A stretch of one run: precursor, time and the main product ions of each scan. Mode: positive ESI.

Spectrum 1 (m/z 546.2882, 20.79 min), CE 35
241.275:11 269.043:17 286.282:12 371.330:17 381.370:8 382.327:11 399.280:27 400.271:4 417.285:25 511.335:6 528.443:25 529.363:100 530.482:7

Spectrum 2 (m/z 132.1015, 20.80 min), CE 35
85.934:100

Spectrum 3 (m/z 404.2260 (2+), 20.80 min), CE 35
244.222:82 245.205:5 266.315:13 331.257:8 357.277:4 376.387:6 377.359:8 386.490:21 387.354:6 394.351:7 395.637:33 396.410:9 542.365:12 546.462:14 547.431:34 548.358:4 564.446:100 565.509:17 661.527:15

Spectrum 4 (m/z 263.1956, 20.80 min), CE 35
86.016:7 116.005:7 130.006:17 132.094:100 146.019:15 150.047:57 157.021:12 165.899:21 201.125:21 204.053:18 213.090:9 217.038:93 221.972:67 226.929:33 232.937:9 235.837:12 245.163:45 246.130:25

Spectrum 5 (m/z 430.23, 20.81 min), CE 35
203.119:100 412.327:24 413.296:9

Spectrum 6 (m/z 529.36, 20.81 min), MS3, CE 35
162.901:10 207.295:6 241.251:100 269.030:55 321.226:28 354.676:9 382.247:29 400.525:16 467.204:7 485.607:8 511.471:15

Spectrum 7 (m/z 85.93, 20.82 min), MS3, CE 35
68.763:100

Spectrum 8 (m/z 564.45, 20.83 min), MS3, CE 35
231.174:4 266.232:11 436.477:17 445.983:4 529.468:16 546.407:71 547.430:100 548.200:6

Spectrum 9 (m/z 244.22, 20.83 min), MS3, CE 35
130.094:8 147.147:81 225.932:11 227.101:100

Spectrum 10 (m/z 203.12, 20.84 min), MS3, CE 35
70.004:100 141.281:4 185.140:66

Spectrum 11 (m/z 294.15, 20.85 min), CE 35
276.153:100

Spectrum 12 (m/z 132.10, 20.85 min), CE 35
85.909:100

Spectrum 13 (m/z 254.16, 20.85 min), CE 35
194.063:67 195.021:100 212.065:7 220.174:4 237.133:50

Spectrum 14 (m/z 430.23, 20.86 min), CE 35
203.162:100 228.131:4 412.270:29 413.350:5

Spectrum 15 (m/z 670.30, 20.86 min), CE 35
373.726:100 589.794:80 605.965:78 612.146:61 626.999:49 634.300:30 650.937:21

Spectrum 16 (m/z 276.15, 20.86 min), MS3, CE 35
210.133:11 230.139:22 248.127:39 258.123:100

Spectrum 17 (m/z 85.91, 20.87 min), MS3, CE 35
68.783:100

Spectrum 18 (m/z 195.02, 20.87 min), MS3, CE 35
97.980:9 124.917:14 166.019:5 167.147:100

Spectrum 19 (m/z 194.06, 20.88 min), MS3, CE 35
96.990:4 166.173:100 176.172:6

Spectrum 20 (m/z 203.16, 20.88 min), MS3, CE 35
69.962:100 115.856:7 157.120:24 185.040:58

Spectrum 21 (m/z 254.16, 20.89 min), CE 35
194.080:66 195.156:100 212.125:5 237.124:46

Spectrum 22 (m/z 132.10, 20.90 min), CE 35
85.941:100

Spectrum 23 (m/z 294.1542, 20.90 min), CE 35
276.139:100

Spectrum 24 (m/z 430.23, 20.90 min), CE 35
203.103:100 412.209:26 413.236:7

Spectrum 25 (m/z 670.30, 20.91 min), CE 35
492.495:46 541.147:78 563.754:52 605.203:100

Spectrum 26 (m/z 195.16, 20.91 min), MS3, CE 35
97.884:8 124.981:20 167.113:100

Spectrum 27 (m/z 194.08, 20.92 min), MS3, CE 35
66.446:5 69.958:10 97.019:5 149.087:6 166.107:100 176.089:4 177.265:6

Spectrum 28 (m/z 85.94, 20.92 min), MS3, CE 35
68.965:100

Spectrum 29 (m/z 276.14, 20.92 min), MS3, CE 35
210.166:10 230.264:20 248.152:38 258.095:100

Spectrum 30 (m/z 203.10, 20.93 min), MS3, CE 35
69.918:100 185.001:21

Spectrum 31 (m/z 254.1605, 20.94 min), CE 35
194.102:66 195.188:100 212.083:5 220.155:5 237.190:51

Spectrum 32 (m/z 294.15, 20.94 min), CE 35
276.157:100

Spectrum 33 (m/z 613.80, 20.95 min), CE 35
256.281:19 266.252:26 355.229:9 391.429:39 397.443:26 402.222:26 403.289:16 450.904:15 455.324:10 462.228:69 466.950:34 469.135:26 482.048:100 483.329:14 496.411:34 515.511:10 541.367:65 568.106:43 569.684:20 577.202:66 577.955:30 595.706:27

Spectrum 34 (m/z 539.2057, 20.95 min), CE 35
204.056:4 318.311:27 319.316:13 414.345:8 432.118:7 450.077:4 476.224:5 521.448:27 522.214:100

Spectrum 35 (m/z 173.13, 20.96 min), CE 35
85.969:27 116.121:20 127.123:28 142.935:24 154.938:100 156.059:28 158.159:32 160.981:57 163.964:16

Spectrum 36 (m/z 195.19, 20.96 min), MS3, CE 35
98.007:8 125.016:15 167.056:100

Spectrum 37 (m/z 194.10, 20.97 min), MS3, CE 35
97.097:6 124.848:6 166.173:100

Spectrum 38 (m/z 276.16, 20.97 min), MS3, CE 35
210.144:10 230.187:19 248.146:36 258.134:100

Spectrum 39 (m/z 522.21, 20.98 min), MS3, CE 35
150.226:7 204.285:36 210.057:12 229.022:14 295.051:15 318.892:100 337.289:17 372.790:12 413.042:30 425.282:8 432.104:13

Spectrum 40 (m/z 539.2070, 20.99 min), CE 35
318.190:43 335.945:9 431.004:9 520.653:13 521.271:100

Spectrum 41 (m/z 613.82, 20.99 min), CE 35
402.415:19 448.774:37 457.968:100 462.229:59 473.267:59 523.198:46 553.900:57

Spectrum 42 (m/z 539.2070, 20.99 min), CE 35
205.078:4 318.175:34 319.079:29 335.888:6 337.257:6 398.236:4 432.085:8 521.077:18 522.182:100

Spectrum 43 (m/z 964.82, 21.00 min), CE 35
394.736:38 471.290:33 654.106:56 766.942:100 905.147:41

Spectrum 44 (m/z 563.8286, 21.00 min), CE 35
339.308:5 340.366:5 342.425:7 352.022:9 396.393:10 401.002:14 432.256:15 461.050:13 472.411:5 493.389:18 520.662:5 529.300:15 543.200:5 544.318:15 545.245:100 546.560:41

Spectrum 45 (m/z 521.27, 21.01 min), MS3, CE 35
168.104:12 204.163:17 210.121:23 228.059:10 294.024:7 312.027:5 318.174:100 336.289:7 353.393:8 354.139:15 371.281:6 372.136:8 413.260:19 430.952:19

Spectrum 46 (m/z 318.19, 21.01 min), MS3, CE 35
125.964:15 167.836:67 210.020:21 228.079:100 287.144:13

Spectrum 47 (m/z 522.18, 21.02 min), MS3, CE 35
203.926:18 211.102:25 275.993:32 318.260:100 318.901:92 328.567:34

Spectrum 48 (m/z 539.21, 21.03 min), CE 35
204.058:8 318.174:43 336.110:6 431.124:7 520.596:6 521.227:100

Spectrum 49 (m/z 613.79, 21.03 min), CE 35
297.094:79 405.165:50 458.456:24 467.476:50 472.380:67 483.386:28 485.177:22 497.219:43 500.667:90 507.983:15 545.133:31 577.221:100 578.038:18 595.362:15 596.175:28

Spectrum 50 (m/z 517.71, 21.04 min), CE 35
233.037:26 250.137:8 275.113:13 292.216:18 312.258:22 356.314:30 370.983:19 386.161:40 388.266:15 389.167:11 401.456:14 421.137:80 440.498:11 458.229:24 473.370:8 482.191:34 485.418:7 499.126:34 500.544:100 501.447:12 505.713:52

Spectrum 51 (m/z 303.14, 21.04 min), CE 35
110.059:8 285.216:100

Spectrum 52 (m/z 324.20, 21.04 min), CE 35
268.259:100

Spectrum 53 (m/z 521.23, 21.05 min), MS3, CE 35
168.005:17 204.138:16 210.011:22 222.105:6 227.966:43 294.242:16 311.348:9 312.408:16 318.166:100 335.568:10 371.202:34 372.234:23 413.062:17 431.162:18

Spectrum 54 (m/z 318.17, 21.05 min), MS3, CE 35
125.989:29 138.052:6 167.969:71 210.023:14 227.966:100

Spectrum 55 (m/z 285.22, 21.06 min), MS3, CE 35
110.074:12 166.033:44 212.169:42 239.400:5 240.149:13 257.221:97 268.086:100

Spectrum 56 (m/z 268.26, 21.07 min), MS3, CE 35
212.123:100 252.103:5

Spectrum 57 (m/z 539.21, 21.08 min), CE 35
227.996:4 318.153:45 336.024:12 431.035:5 521.119:100

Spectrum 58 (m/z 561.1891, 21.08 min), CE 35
340.198:27 358.254:7 453.236:9 460.339:12 471.309:29 489.325:11 543.300:100

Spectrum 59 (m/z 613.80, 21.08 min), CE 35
264.055:62 323.161:45 425.174:20 449.478:100 462.279:59 496.511:83 498.347:19 577.001:91 596.111:92

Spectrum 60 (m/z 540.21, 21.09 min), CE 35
205.091:7 318.116:26 319.037:21 425.315:7 432.042:11 520.926:12 522.203:100

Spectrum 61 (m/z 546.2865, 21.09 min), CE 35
241.154:5 269.002:19 286.246:10 371.383:18 382.359:9 399.321:35 400.353:5 417.460:17 487.416:4 511.432:7 528.449:25 529.422:100 530.511:20

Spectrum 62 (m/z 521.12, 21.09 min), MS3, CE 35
167.859:25 172.147:12 204.016:24 210.034:37 228.170:45 246.095:16 276.150:5 294.181:6 318.184:100 335.965:5 353.112:8 354.253:13 371.328:5 372.226:11 413.154:36 430.732:5

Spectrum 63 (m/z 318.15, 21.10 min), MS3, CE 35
107.848:5 125.856:32 167.994:38 169.111:9 185.838:5 228.032:100 258.100:6

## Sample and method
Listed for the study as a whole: food metagenome, blank sample
Instrument: LTQ-FT (Thermo Fisher Scientific)
This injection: organism: food metagenome; food: Cheese (Parmesan)
Title: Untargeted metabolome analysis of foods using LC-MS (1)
